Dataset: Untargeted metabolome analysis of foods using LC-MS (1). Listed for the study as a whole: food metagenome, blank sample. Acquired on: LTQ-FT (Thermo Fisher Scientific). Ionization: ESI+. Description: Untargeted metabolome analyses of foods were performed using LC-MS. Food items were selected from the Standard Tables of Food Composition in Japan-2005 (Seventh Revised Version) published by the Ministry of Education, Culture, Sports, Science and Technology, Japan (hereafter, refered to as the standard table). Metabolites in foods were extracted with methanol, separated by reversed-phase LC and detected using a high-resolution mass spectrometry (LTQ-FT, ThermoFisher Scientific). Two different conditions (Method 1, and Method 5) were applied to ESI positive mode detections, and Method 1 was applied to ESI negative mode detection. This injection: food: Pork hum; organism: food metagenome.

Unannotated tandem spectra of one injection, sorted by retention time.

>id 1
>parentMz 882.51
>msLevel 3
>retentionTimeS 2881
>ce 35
   Ion m/z     I(rel)
    247.51        154
    292.07        201
    484.47        114
    563.67        155
    572.17         96
    599.34        121
    615.62        133
    625.54         99
    645.49        135
    672.63        141
    680.77        101
    699.51        183
    701.78        243
    711.49        136
    719.49        406
    720.96        301
    731.98        194
    732.59        121
    734.59        179
    744.42        140
    753.78        149
    754.66        169
    760.56        105
    770.71        267
    777.61        242
    784.67        118
    805.50        176
    818.09        427
    824.70        251
    826.15        805
    843.63        198
    848.47        662
    859.86        185
    864.45        130
    865.13        112
    868.47       1000

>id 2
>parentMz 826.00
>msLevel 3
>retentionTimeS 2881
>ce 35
   Ion m/z     I(rel)
    313.33        113
    410.30        156
    458.69         82
    489.27         88
    495.41         90
    512.36         91
    518.27        239
    599.58         89
    616.05        137
    617.72        195
    622.94        105
    631.46        272
    634.49        122
    647.74        240
    668.30         58
    671.25        114
    675.56        535
    680.62         86
    697.80        202
    699.51        161
    711.02        198
    711.73        109
    719.62        101
    727.73         96
    729.06        549
    730.21        194
    738.04        250
    749.45         59
    753.63        144
    755.29        274
    761.48        112
    768.74        263
    796.60         58
    803.78        183
    808.57        139
    812.15       1000

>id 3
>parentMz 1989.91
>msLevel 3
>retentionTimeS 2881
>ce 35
   Ion m/z     I(rel)
   1809.58         33
   1833.78         60
   1862.50         43
   1865.19        786
   1881.90        126
   1882.64        348
   1886.37        257
   1905.29         46
   1910.26        165
   1914.45         34
   1915.98         68
   1919.15         51
   1920.81        458
   1926.59        353
   1928.96        137
   1930.25         54
   1934.16         99
   1941.60        115
   1944.94         36
   1947.03        128
   1947.89         44
   1949.13       1000
   1950.17        177
   1953.01        329
   1959.72         64
   1961.09        216
   1967.10         57
   1969.76         51
   1970.95        696
   1973.55        505
   1976.43         85
   1978.04         51
   1981.02        283
   1983.12         97
   1987.11         67
   1987.95         67

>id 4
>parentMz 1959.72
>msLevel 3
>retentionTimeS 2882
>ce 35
   Ion m/z     I(rel)
    733.63         31
   1117.77         42
   1346.79         62
   1732.35         67
   1795.34         82
   1816.56        134
   1819.54        520
   1838.18         95
   1856.09        134
   1856.91         32
   1861.46        111
   1868.42         33
   1874.02        145
   1876.73        233
   1883.34        169
   1886.76        139
   1889.58         31
   1899.40        206
   1908.62        253
   1911.13        177
   1914.13         91
   1923.48         50
   1924.55        248
   1925.68         88
   1927.60         94
   1928.47        156
   1930.05        160
   1932.73         53
   1934.77         74
   1935.70         81
   1946.80       1000
   1948.13         40
   1949.64        113
   1953.44        277
   1955.56        241
   1957.31         77

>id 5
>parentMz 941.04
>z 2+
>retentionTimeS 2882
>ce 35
   Ion m/z     I(rel)
    421.20         48
    441.42         61
    617.31         36
    730.44        165
    731.16        206
    742.49         53
    787.55         62
    795.66         87
    812.14         62
    817.35         49
    826.26        733
    868.38         42
    869.08         37
    873.95         66
    874.55         50
    882.77       1000
    883.67         35
    898.58        109
    923.72         65
    983.54         45
   1094.74        134
   1095.77         53
   1139.68         84
   1140.70         72
   1151.76        310
   1152.80        116
   1197.78         38
   1264.84         77
   1265.90         57
   1440.81        264
   1441.77        165
   1460.95        212
   1462.05        111
   1589.87         37
   1789.22         37
   1845.44         37

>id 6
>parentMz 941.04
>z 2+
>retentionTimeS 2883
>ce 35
   Ion m/z     I(rel)
    421.22         58
    441.36         35
    617.18         57
    672.45         52
    730.32        126
    731.11        187
    742.40         50
    769.45         36
    787.39         88
    795.56         72
    817.16         75
    826.04        495
    826.81         36
    868.54         71
    873.59         94
    882.06         42
    882.67       1000
    898.61        158
    923.44         80
    983.54         73
   1034.81         37
   1050.01         33
   1094.75        167
   1131.72         29
   1139.68        125
   1151.75        429
   1152.72         52
   1196.66         61
   1265.02        132
   1440.82        318
   1441.94         41
   1460.93        226
   1461.87         28
   1590.02         48
   1782.25         43
   1804.25        189

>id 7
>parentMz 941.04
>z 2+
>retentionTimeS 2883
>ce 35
   Ion m/z     I(rel)
    421.18         74
    441.34         50
    728.70         47
    730.38        176
    731.40        214
    742.41         51
    787.57         75
    795.87         96
    817.61         54
    825.97        259
    826.73        461
    868.56         40
    869.34         71
    873.91         59
    874.71         67
    882.87       1000
    883.64        207
    898.67        125
    899.73         53
    983.56         73
    984.55         50
   1094.73        104
   1095.82         84
   1139.66        104
   1140.61         61
   1151.78        332
   1152.78        218
   1153.85         47
   1264.80         98
   1265.83         62
   1440.82        185
   1441.80        234
   1442.87         53
   1460.98        123
   1462.01        106
   1463.00         61

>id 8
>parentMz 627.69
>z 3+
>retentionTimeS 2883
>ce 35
   Ion m/z     I(rel)
    441.24         39
    550.81         59
    551.44         49
    570.53         33
    579.48         41
    588.82        826
    589.86         26
    721.13        132
    826.20        810
    882.71       1000
   1860.30         29
   1877.04         22

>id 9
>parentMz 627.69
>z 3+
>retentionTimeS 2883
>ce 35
   Ion m/z     I(rel)
    231.19         27
    551.08         81
    576.42         21
    579.51         45
    588.71       1000
    721.06        110
    742.34         24
    769.60         25
    817.41         32
    825.94        882
    826.60         61
    827.42         21
    882.54        912
   1834.55         36
   1837.57         21

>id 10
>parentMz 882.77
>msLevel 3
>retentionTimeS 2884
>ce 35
   Ion m/z     I(rel)
    258.09        192
    405.49        202
    410.38        210
    421.45        209
    506.47        216
    518.53        284
    534.42        194
    625.41        487
    664.79        352
    672.62        309
    711.35        168
    719.74        224
    723.00        215
    729.15        178
    731.67        230
    732.55        232
    744.69        725
    756.37        171
    768.94        155
    769.66        295
    776.13        213
    778.18        346
    785.01        290
    801.03        941
    817.55        389
    818.33        780
    819.03        183
    826.02        542
    827.08        325
    832.94        450
    860.77        249
    861.48        304
    865.63        270
    868.55        924
    869.21       1000
    874.37        311

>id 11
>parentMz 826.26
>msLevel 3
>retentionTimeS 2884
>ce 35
   Ion m/z     I(rel)
    237.08         92
    404.25         88
    502.19        148
    523.50        118
    560.21         81
    566.58         96
    592.58        204
    602.44         99
    603.57         73
    613.42        128
    631.44         85
    642.76        134
    654.81         77
    675.82        671
    680.69        154
    694.62         72
    697.54        116
    714.69        110
    719.73        117
    720.51         83
    721.14        222
    728.38        581
    735.98        205
    736.87        129
    747.83        295
    753.04        102
    767.86        171
    769.90        253
    770.55        186
    776.45        473
    797.97        235
    803.86        149
    804.61        166
    808.63         84
    812.05       1000
    816.74        402

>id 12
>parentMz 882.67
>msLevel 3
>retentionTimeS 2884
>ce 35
   Ion m/z     I(rel)
    310.42        131
    387.35        121
    410.49        185
    481.50        116
    486.89        123
    512.32        213
    586.35        131
    607.27        126
    616.01        177
    658.75        187
    711.46        180
    712.39        135
    719.38        480
    730.08        108
    731.95        428
    744.31        377
    753.80        149
    784.58        696
    785.66        135
    788.31        276
    796.82        198
    800.99        168
    805.52        351
    812.03        159
    817.06        148
    818.27        425
    819.12        191
    826.24        306
    833.18        269
    843.71        150
    848.30        169
    854.26        174
    859.69        263
    861.23        125
    868.62       1000
    873.83        117
